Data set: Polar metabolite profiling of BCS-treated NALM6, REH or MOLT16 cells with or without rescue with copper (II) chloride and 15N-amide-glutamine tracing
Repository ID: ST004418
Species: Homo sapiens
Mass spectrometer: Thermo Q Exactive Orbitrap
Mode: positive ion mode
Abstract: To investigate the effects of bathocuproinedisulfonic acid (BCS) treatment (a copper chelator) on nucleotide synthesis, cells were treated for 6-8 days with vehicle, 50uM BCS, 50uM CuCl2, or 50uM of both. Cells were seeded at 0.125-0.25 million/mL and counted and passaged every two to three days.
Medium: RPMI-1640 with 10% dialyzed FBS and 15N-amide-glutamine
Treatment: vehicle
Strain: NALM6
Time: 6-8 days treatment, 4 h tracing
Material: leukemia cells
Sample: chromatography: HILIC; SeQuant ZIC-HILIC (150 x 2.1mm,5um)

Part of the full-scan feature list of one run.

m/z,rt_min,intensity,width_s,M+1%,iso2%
243.049,4.31,8.0e4,10,-,-
203.062,4.31,7.1e4,38,-,-
202.180,4.31,6.8e4,12,-,-
281.098,4.34,1.1e5,20,-,-
336.325,4.34,7.1e4,20,-,-
355.003,4.36,1.1e5,16,-,-
381.169,4.36,6.9e4,13,-,-
87.399,4.36,6.9e4,7,-,-
211.169,4.39,7.7e4,39,-,-
347.981,4.39,6.9e4,20,-,-
130.123,4.39,6.3e4,35,-,-
173.201,4.41,8.2e4,16,-,-
335.005,4.41,7.5e4,9,-,-
536.166,4.41,6.4e4,12,-,-
339.343,4.41,5.8e4,9,-,-
129.105,4.43,7.0e5,6,-,-
84.509,4.43,1.5e5,16,-,-
461.359,4.43,8.8e4,15,-,-
833.586,4.43,7.1e4,20,-,-
397.964,4.43,6.5e4,48,-,-
309.125,4.43,6.0e4,16,-,-
127.039,4.46,1.3e5,29,-,-
383.985,4.46,6.1e4,12,-,-
101.071,4.48,5.0e5,10,-,-
491.983,4.48,4.2e5,192,-,-
73.076,4.48,3.2e5,19,-,-
137.082,4.48,3.2e5,16,-,-
241.154,4.48,3.0e5,32,-,-
97.076,4.48,2.8e5,7,-,-
136.087,4.48,2.3e5,16,-,-
158.190,4.48,1.5e5,55,-,-
114.066,4.48,1.4e5,22,-,-
193.109,4.48,1.3e5,10,-,-
156.077,4.48,1.2e5,16,-,-
247.087,4.48,1.2e5,22,-,-
111.092,4.48,9.9e4,13,-,-
128.034,4.48,9.6e4,13,-,-
155.093,4.48,9.6e4,17,-,-
146.118,4.48,8.7e4,25,-,-
750.535,4.48,8.6e4,10,-,-
